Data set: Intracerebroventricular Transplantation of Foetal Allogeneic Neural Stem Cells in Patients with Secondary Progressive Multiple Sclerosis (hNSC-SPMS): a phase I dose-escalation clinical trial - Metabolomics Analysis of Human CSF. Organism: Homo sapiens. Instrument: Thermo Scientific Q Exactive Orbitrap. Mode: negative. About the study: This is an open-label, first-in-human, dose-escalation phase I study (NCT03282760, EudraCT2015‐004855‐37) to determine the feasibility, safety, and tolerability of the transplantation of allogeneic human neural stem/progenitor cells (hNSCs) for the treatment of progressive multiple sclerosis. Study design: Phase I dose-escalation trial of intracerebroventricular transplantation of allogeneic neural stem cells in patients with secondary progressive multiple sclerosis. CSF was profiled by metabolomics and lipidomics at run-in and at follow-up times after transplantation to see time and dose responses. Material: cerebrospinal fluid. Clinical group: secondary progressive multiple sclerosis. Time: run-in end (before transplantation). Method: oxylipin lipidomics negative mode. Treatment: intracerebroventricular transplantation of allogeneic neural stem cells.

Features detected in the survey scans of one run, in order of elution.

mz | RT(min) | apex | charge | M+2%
141.055 | 4.04 | 2.3e4 | - | -
435.296 | 4.04 | 1.1e5 | - | -
525.041 | 4.04 | 4.1e4 | - | -
455.985 | 4.04 | 3.2e4 | - | -
482.991 | 4.04 | 2.9e4 | - | -
190.098 | 4.04 | 2.6e4 | - | -
402.974 | 4.04 | 2.3e4 | - | -
437.291 | 4.05 | 7.6e4 | - | -
380.281 | 4.05 | 7.3e4 | - | -
391.285 | 4.05 | 6.7e4 | - | -
160.973 | 4.05 | 2.4e4 | - | -
283.138 | 4.05 | 3.5e4 | - | -
447.972 | 4.05 | 3.0e4 | - | -
450.044 | 4.06 | 6.2e4 | - | -
495.049 | 4.06 | 2.8e5 | 1 | 22
485.020 | 4.06 | 5.0e4 | - | -
487.017 | 4.06 | 3.1e4 | - | -
269.151 | 4.06 | 2.5e4 | - | -
541.037 | 4.06 | 2.5e4 | - | -
385.082 | 4.06 | 2.4e4 | - | -
428.302 | 4.07 | 4.1e4 | - | -
183.102 | 4.07 | 2.0e4 | - | -
222.684 | 4.09 | 2.8e4 | - | -
239.445 | 4.09 | 2.7e4 | - | -
132.056 | 4.09 | 2.2e4 | - | -
215.165 | 4.10 | 1.0e5 | 1 | -
277.181 | 4.10 | 7.7e4 | - | -
315.181 | 4.10 | 6.8e4 | - | -
371.244 | 4.10 | 5.8e4 | - | -
291.016 | 4.10 | 2.8e4 | - | -
209.012 | 4.10 | 7.2e4 | - | -
130.982 | 4.10 | 2.1e4 | - | -
425.054 | 4.11 | 1.6e5 | 1 | 50
255.160 | 4.11 | 1.3e5 | 1 | -
315.022 | 4.11 | 1.0e5 | - | -
569.171 | 4.11 | 7.6e4 | 1 | -
302.022 | 4.11 | 4.9e4 | - | -
367.014 | 4.11 | 4.8e4 | - | -
323.147 | 4.11 | 2.9e4 | - | -
161.893 | 4.11 | 2.6e4 | - | -
365.035 | 4.11 | 2.2e4 | - | -
500.091 | 4.11 | 2.1e4 | - | -
431.033 | 4.11 | 2.6e5 | 1 | 29
419.051 | 4.11 | 1.5e5 | 1 | 23
747.376 | 4.11 | 1.0e5 | 1 | 12
375.042 | 4.11 | 9.8e4 | 1 | -
247.170 | 4.11 | 6.6e4 | - | -
289.937 | 4.11 | 4.7e4 | - | -
286.210 | 4.12 | 2.4e4 | - | -
391.286 | 4.13 | 1.1e5 | 1 | -
329.073 | 4.13 | 6.0e4 | - | -
525.041 | 4.13 | 5.4e4 | - | -
434.991 | 4.13 | 3.2e4 | - | -
447.312 | 4.13 | 2.3e4 | - | -
146.938 | 4.13 | 2.0e4 | - | -
431.318 | 4.13 | 4.5e4 | 1 | -
300.218 | 4.13 | 3.5e4 | - | -
477.323 | 4.13 | 2.2e4 | - | -
412.307 | 4.14 | 9.1e4 | 1 | -
229.181 | 4.14 | 4.2e4 | - | -
391.271 | 4.14 | 3.2e4 | - | -
475.307 | 4.15 | 1.5e5 | 1 | -
497.289 | 4.15 | 8.1e4 | 1 | -
393.151 | 4.15 | 6.9e4 | - | -
315.135 | 4.15 | 3.5e4 | - | -
465.277 | 4.15 | 3.4e4 | - | -
387.134 | 4.15 | 2.3e4 | - | -
277.145 | 4.15 | 9.0e4 | 1 | -
249.978 | 4.15 | 5.7e4 | - | -
311.063 | 4.16 | 5.2e4 | - | -
323.186 | 4.16 | 3.6e4 | - | -
575.071 | 4.16 | 2.6e4 | - | -
220.147 | 4.16 | 2.3e4 | - | -
375.146 | 4.16 | 2.2e4 | - | -
387.239 | 4.17 | 6.8e4 | - | -
199.170 | 4.17 | 2.4e4 | - | -
513.059 | 4.17 | 3.2e5 | 1 | 23
423.010 | 4.17 | 2.0e5 | 1 | 16
304.964 | 4.17 | 2.0e5 | - | -
232.924 | 4.17 | 1.1e5 | - | -
557.086 | 4.17 | 8.5e4 | 1 | -
495.049 | 4.17 | 7.7e4 | 1 | 24
627.037 | 4.17 | 6.6e4 | - | -
512.978 | 4.17 | 5.4e4 | - | -
350.970 | 4.17 | 5.0e4 | - | -
434.962 | 4.17 | 4.0e4 | - | -
507.028 | 4.17 | 3.9e4 | - | -
347.011 | 4.17 | 3.8e4 | - | -
274.972 | 4.17 | 3.7e4 | - | -
305.964 | 4.17 | 3.4e4 | - | -
530.050 | 4.17 | 3.0e4 | - | -
303.989 | 4.18 | 4.1e4 | - | -
313.182 | 4.18 | 2.4e4 | - | -
581.048 | 4.18 | 2.0e4 | - | -
507.224 | 4.20 | 6.3e4 | 1 | -
165.066 | 4.20 | 2.4e4 | - | -
545.370 | 4.20 | 2.1e4 | - | -
382.296 | 4.20 | 2.0e4 | - | -
271.228 | 4.21 | 1.4e5 | 1 | -
795.376 | 4.21 | 3.3e4 | 1 | -
164.895 | 4.21 | 3.1e4 | - | -
385.307 | 4.21 | 3.1e4 | - | -
333.137 | 4.21 | 2.4e5 | 1 | -
323.107 | 4.21 | 4.2e4 | - | -
292.995 | 4.21 | 3.1e4 | - | -
425.054 | 4.22 | 2.4e5 | 1 | 49
435.082 | 4.22 | 7.5e4 | 1 | 20
302.022 | 4.22 | 4.9e4 | - | -
479.108 | 4.22 | 4.0e4 | - | -
270.215 | 4.22 | 2.9e4 | - | -
127.039 | 4.22 | 2.5e4 | - | -
291.016 | 4.23 | 8.1e4 | - | -
226.987 | 4.23 | 7.3e4 | - | -
233.028 | 4.23 | 5.4e4 | - | -
222.683 | 4.23 | 4.7e4 | - | -
367.014 | 4.23 | 4.4e4 | - | -
429.047 | 4.23 | 2.3e4 | - | -
349.055 | 4.23 | 9.7e4 | 1 | 46
365.140 | 4.23 | 8.5e4 | 1 | -
283.086 | 4.23 | 8.0e4 | - | -
240.064 | 4.23 | 7.8e4 | - | -
414.323 | 4.23 | 4.2e4 | 1 | -
439.054 | 4.23 | 3.2e4 | - | -
381.054 | 4.23 | 2.5e4 | - | -
223.376 | 4.24 | 6.3e4 | - | -
319.122 | 4.24 | 2.2e4 | - | -
383.242 | 4.25 | 1.9e5 | 1 | -
222.679 | 4.25 | 6.1e4 | - | -
373.213 | 4.25 | 3.5e4 | - | -
451.229 | 4.25 | 2.9e4 | - | -
351.231 | 4.25 | 2.6e4 | - | -
559.385 | 4.25 | 8.3e4 | 1 | -
284.974 | 4.25 | 6.9e4 | - | -
243.197 | 4.25 | 4.4e4 | - | -
227.201 | 4.25 | 2.0e4 | - | -
517.031 | 4.26 | 2.2e4 | - | -
313.239 | 4.27 | 8.1e4 | 1 | -
499.072 | 4.27 | 2.6e5 | 1 | 58
167.019 | 4.27 | 2.5e5 | - | -
509.101 | 4.27 | 1.8e5 | 1 | 25
463.096 | 4.27 | 1.6e5 | 1 | 24
242.038 | 4.27 | 6.7e4 | - | -
553.127 | 4.27 | 6.0e4 | 1 | 21
243.036 | 4.27 | 5.3e4 | - | -
168.019 | 4.27 | 2.8e4 | - | -
389.255 | 4.27 | 2.3e4 | - | -
393.105 | 4.28 | 2.8e4 | - | -
375.025 | 4.28 | 1.3e5 | 1 | -
409.022 | 4.28 | 9.1e4 | 1 | 51
441.033 | 4.28 | 2.6e4 | - | -
527.021 | 4.29 | 2.9e5 | 1 | 32
297.244 | 4.29 | 2.7e5 | 1 | -
357.014 | 4.29 | 1.3e5 | 1 | 18
436.970 | 4.29 | 9.1e4 | 1 | 20
573.026 | 4.29 | 6.7e4 | 1 | 35
562.997 | 4.29 | 4.2e4 | 1 | 58
377.038 | 4.29 | 4.2e4 | - | -
311.223 | 4.29 | 4.1e4 | - | -
171.138 | 4.29 | 3.0e4 | - | -
595.009 | 4.29 | 2.8e4 | - | -
365.231 | 4.29 | 2.6e4 | - | -
195.014 | 4.30 | 3.4e4 | - | -
506.052 | 4.30 | 2.1e4 | 1 | -
485.020 | 4.30 | 6.0e4 | 1 | -
299.223 | 4.30 | 4.5e4 | - | -
277.184 | 4.30 | 2.5e4 | - | -
282.995 | 4.31 | 1.0e5 | - | -
307.047 | 4.31 | 5.5e4 | - | -
365.035 | 4.31 | 4.3e4 | - | -
283.228 | 4.31 | 2.2e4 | - | -
479.018 | 4.32 | 3.2e4 | - | -
364.286 | 4.32 | 2.1e4 | - | -
292.995 | 4.33 | 3.1e4 | - | -
374.328 | 4.33 | 2.1e4 | - | -
300.026 | 4.33 | 2.8e5 | - | -
301.023 | 4.33 | 2.1e5 | - | -
627.165 | 4.33 | 1.8e5 | 1 | 38
317.071 | 4.33 | 1.8e5 | 1 | -
150.988 | 4.33 | 1.4e5 | - | -
312.499 | 4.33 | 1.0e5 | - | -
313.656 | 4.33 | 9.8e4 | - | -
415.318 | 4.33 | 8.5e4 | 1 | -
403.110 | 4.33 | 7.8e4 | 1 | -
425.054 | 4.33 | 6.8e4 | 1 | -
381.054 | 4.33 | 6.5e4 | 1 | 31
558.017 | 4.33 | 5.0e4 | - | -
525.041 | 4.33 | 3.7e4 | - | -
363.077 | 4.33 | 3.5e4 | - | -
416.002 | 4.33 | 2.4e4 | - | -
389.095 | 4.33 | 2.3e4 | - | -
267.054 | 4.33 | 2.2e4 | - | -
269.034 | 4.34 | 1.0e5 | - | -
519.103 | 4.34 | 4.5e4 | - | -
413.003 | 4.34 | 3.3e4 | - | -
527.075 | 4.34 | 3.1e4 | - | -
353.049 | 4.34 | 3.0e4 | - | -
458.001 | 4.34 | 3.0e4 | - | -
302.023 | 4.34 | 2.8e4 | - | -
415.004 | 4.34 | 2.8e4 | - | -
463.059 | 4.35 | 1.2e5 | 1 | 28
517.046 | 4.35 | 6.7e4 | 1 | 55
459.007 | 4.35 | 5.0e4 | - | -
437.025 | 4.35 | 4.2e4 | - | -
318.980 | 4.35 | 3.1e4 | - | -
472.340 | 4.35 | 2.4e4 | - | -
409.273 | 4.35 | 1.2e5 | 1 | 27
299.259 | 4.35 | 4.5e4 | - | -
785.506 | 4.35 | 2.6e4 | 1 | -
521.083 | 4.36 | 1.9e5 | 1 | 25
291.161 | 4.36 | 3.2e4 | - | -
585.099 | 4.37 | 8.3e4 | 1 | 32
575.070 | 4.37 | 6.4e4 | 1 | 70
448.065 | 4.37 | 5.9e4 | - | -
226.987 | 4.37 | 4.2e4 | - | -
367.014 | 4.37 | 2.7e4 | - | -
456.345 | 4.37 | 2.4e4 | - | -
629.125 | 4.37 | 2.1e4 | - | -
407.257 | 4.37 | 1.3e5 | 1 | -
279.164 | 4.37 | 3.2e4 | - | -
435.082 | 4.38 | 1.6e5 | - | -
414.323 | 4.38 | 4.7e4 | - | -
154.086 | 4.39 | 6.8e4 | - | -
147.029 | 4.39 | 3.2e5 | - | -
165.816 | 4.39 | 1.5e5 | - | -
164.587 | 4.39 | 1.3e5 | - | -
203.059 | 4.39 | 8.9e4 | - | -
358.993 | 4.39 | 7.3e4 | - | -
131.034 | 4.39 | 5.7e4 | - | -
133.985 | 4.40 | 3.2e5 | - | -
153.002 | 4.40 | 2.8e5 | - | -
477.129 | 4.40 | 1.6e5 | - | -
179.019 | 4.40 | 1.5e5 | - | -
136.972 | 4.40 | 1.3e5 | - | -
240.064 | 4.40 | 1.3e5 | - | -
212.045 | 4.40 | 1.2e5 | - | -
487.022 | 4.40 | 1.2e5 | - | -
455.072 | 4.40 | 9.8e4 | - | -
301.006 | 4.40 | 9.4e4 | - | -
151.987 | 4.40 | 9.1e4 | - | -
233.028 | 4.40 | 8.9e4 | - | -
436.083 | 4.40 | 8.8e4 | - | -
119.961 | 4.40 | 8.2e4 | - | -
213.043 | 4.40 | 7.5e4 | - | -
532.020 | 4.40 | 7.3e4 | - | -
357.014 | 4.40 | 2.7e5 | - | -
168.019 | 4.40 | 2.6e5 | - | -
224.031 | 4.40 | 2.0e5 | - | -
166.263 | 4.40 | 2.0e5 | - | -
632.036 | 4.40 | 1.8e5 | - | -
152.967 | 4.40 | 1.8e5 | - | -
132.976 | 4.40 | 1.2e5 | - | -
193.035 | 4.40 | 9.8e4 | - | -
729.179 | 4.40 | 8.9e4 | - | -
127.050 | 4.40 | 7.5e4 | - | -
101.932 | 4.40 | 6.6e4 | - | -
108.044 | 4.40 | 4.8e4 | - | -
316.948 | 4.40 | 4.5e4 | - | -
166.775 | 4.41 | 7.1e4 | - | -
505.051 | 4.41 | 7.0e4 | - | -
378.276 | 4.41 | 6.1e4 | - | -
491.145 | 4.41 | 5.3e4 | - | -
221.154 | 4.41 | 2.3e5 | - | -
103.039 | 4.41 | 1.4e5 | - | -
109.039 | 4.41 | 8.8e4 | - | -
432.033 | 4.41 | 8.2e4 | - | -
226.024 | 4.41 | 7.4e4 | - | -
241.181 | 4.42 | 6.3e4 | - | -
729.366 | 4.42 | 5.3e4 | - | -
634.035 | 4.42 | 5.3e4 | - | -
633.037 | 4.42 | 3.6e4 | - | -
218.982 | 4.43 | 7.6e4 | - | -
451.023 | 4.43 | 7.4e4 | - | -
349.236 | 4.43 | 7.0e4 | - | -
327.254 | 4.43 | 2.9e5 | 1 | -
250.145 | 4.43 | 1.6e5 | - | -
149.060 | 4.43 | 7.1e4 | - | -
447.081 | 4.43 | 4.6e4 | - | -
299.259 | 4.43 | 3.1e4 | - | -
153.066 | 4.43 | 2.9e4 | - | -
447.144 | 4.43 | 2.9e4 | - | -
533.021 | 4.43 | 2.7e4 | - | -
162.893 | 4.44 | 5.9e4 | - | -
149.071 | 4.44 | 4.4e4 | - | -
160.892 | 4.44 | 3.9e4 | - | -
414.322 | 4.44 | 3.7e4 | - | -
249.978 | 4.44 | 2.8e4 | - | -
289.937 | 4.44 | 2.7e4 | - | -
523.062 | 4.44 | 9.1e4 | - | -
497.093 | 4.44 | 8.6e4 | - | -
409.273 | 4.44 | 5.1e4 | - | -
323.169 | 4.44 | 3.9e4 | - | -
105.044 | 4.44 | 3.6e4 | - | -
192.928 | 4.44 | 3.1e4 | - | -
315.058 | 4.44 | 2.9e4 | - | -
164.927 | 4.44 | 2.7e4 | - | -
125.071 | 4.44 | 2.6e4 | - | -
107.024 | 4.44 | 2.4e4 | - | -
151.087 | 4.44 | 2.2e4 | - | -
279.164 | 4.45 | 2.6e5 | 1 | -
645.066 | 4.45 | 2.5e5 | 1 | 44
379.156 | 4.45 | 2.4e5 | 1 | -
635.037 | 4.45 | 1.7e5 | 1 | 55
593.122 | 4.45 | 6.1e4 | - | -
411.158 | 4.45 | 5.9e4 | - | -
185.118 | 4.45 | 5.4e4 | - | -
499.090 | 4.45 | 4.3e4 | - | -
421.031 | 4.45 | 3.9e4 | - | -
112.039 | 4.45 | 2.5e4 | - | -
353.201 | 4.46 | 2.8e5 | 1 | -
180.972 | 4.46 | 1.5e5 | - | -
369.127 | 4.46 | 6.0e4 | - | -
388.271 | 4.46 | 2.1e5 | - | -
457.051 | 4.46 | 1.3e5 | 1 | -
434.129 | 4.46 | 1.2e5 | - | -
667.048 | 4.46 | 1.0e5 | 1 | -
146.982 | 4.46 | 7.6e4 | - | -
244.997 | 4.46 | 6.4e4 | - | -
659.027 | 4.46 | 4.5e4 | - | -
302.005 | 4.46 | 3.2e4 | - | -
452.072 | 4.47 | 3.1e5 | 1 | -
453.037 | 4.47 | 3.1e5 | 1 | -
347.012 | 4.47 | 3.0e5 | - | -
226.986 | 4.47 | 2.6e5 | - | -
503.069 | 4.47 | 2.6e5 | 1 | -
701.252 | 4.47 | 2.6e5 | 1 | 26
582.049 | 4.47 | 2.5e5 | - | -
761.151 | 4.47 | 2.5e5 | 1 | 39
208.975 | 4.47 | 2.3e5 | - | -
350.971 | 4.47 | 2.1e5 | - | -
583.047 | 4.47 | 1.8e5 | 1 | -
527.020 | 4.47 | 1.7e5 | 1 | -
465.055 | 4.47 | 1.6e5 | 1 | 34
419.960 | 4.47 | 1.5e5 | - | -
301.006 | 4.47 | 1.5e5 | - | -
690.111 | 4.47 | 1.4e5 | - | -
717.105 | 4.47 | 1.4e5 | 1 | 60
417.071 | 4.47 | 1.3e5 | - | -
583.433 | 4.47 | 1.2e5 | - | -
363.042 | 4.47 | 1.2e5 | - | -
488.107 | 4.47 | 1.1e5 | - | -
483.059 | 4.47 | 1.0e5 | - | -
420.958 | 4.47 | 8.7e4 | - | -
266.963 | 4.47 | 8.5e4 | - | -
128.958 | 4.47 | 7.4e4 | - | -
519.140 | 4.47 | 7.4e4 | - | -
287.045 | 4.47 | 7.2e4 | - | -
348.010 | 4.47 | 6.5e4 | - | -
507.104 | 4.47 | 6.1e4 | - | -
569.067 | 4.47 | 5.6e4 | - | -
102.779 | 4.47 | 5.2e4 | - | -
233.924 | 4.47 | 5.2e4 | - | -
173.117 | 4.47 | 5.2e4 | - | -
611.135 | 4.47 | 3.9e4 | - | -
127.037 | 4.47 | 3.5e4 | - | -
127.086 | 4.47 | 2.8e4 | - | -
418.959 | 4.47 | 3.2e5 | - | -
477.093 | 4.47 | 3.0e5 | 1 | -
465.092 | 4.47 | 2.0e5 | 1 | -
491.998 | 4.47 | 1.9e5 | - | -
689.111 | 4.47 | 1.9e5 | - | -
539.094 | 4.47 | 1.8e5 | 1 | 37
305.964 | 4.47 | 1.8e5 | - | -
274.972 | 4.47 | 1.7e5 | - | -
492.998 | 4.47 | 1.5e5 | 1 | -
306.961 | 4.47 | 1.4e5 | - | -
507.139 | 4.47 | 1.4e5 | - | -
433.013 | 4.47 | 1.3e5 | 1 | -
634.015 | 4.47 | 1.3e5 | - | -
491.090 | 4.47 | 1.1e5 | - | -
691.109 | 4.47 | 1.1e5 | - | -
478.089 | 4.47 | 1.1e5 | - | -
302.023 | 4.47 | 1.1e5 | - | -
469.044 | 4.47 | 8.1e4 | - | -
388.866 | 4.47 | 7.7e4 | - | -
474.094 | 4.47 | 7.1e4 | - | -
489.001 | 4.47 | 7.0e4 | - | -
282.986 | 4.47 | 6.2e4 | - | -
154.946 | 4.47 | 5.7e4 | - | -
443.013 | 4.47 | 5.7e4 | - | -
503.049 | 4.47 | 5.5e4 | - | -
505.125 | 4.47 | 4.6e4 | - | -
525.057 | 4.47 | 4.6e4 | - | -
230.945 | 4.47 | 3.5e4 | - | -
138.055 | 4.47 | 3.3e4 | - | -
525.040 | 4.48 | 1.1e5 | - | -
302.985 | 4.48 | 8.2e4 | - | -
473.029 | 4.48 | 7.8e4 | - | -
431.124 | 4.48 | 7.3e4 | - | -
102.955 | 4.48 | 6.5e4 | - | -
530.003 | 4.48 | 6.2e4 | - | -
502.052 | 4.48 | 6.2e4 | - | -
615.354 | 4.48 | 5.7e4 | - | -
485.054 | 4.48 | 4.4e4 | - | -
405.088 | 4.48 | 4.0e4 | - | -
323.220 | 4.48 | 3.5e4 | - | -
397.226 | 4.49 | 1.1e5 | - | -
501.051 | 4.49 | 1.0e5 | - | -
487.054 | 4.49 | 1.0e5 | - | -
565.018 | 4.49 | 6.0e4 | - | -
489.110 | 4.49 | 5.3e4 | - | -
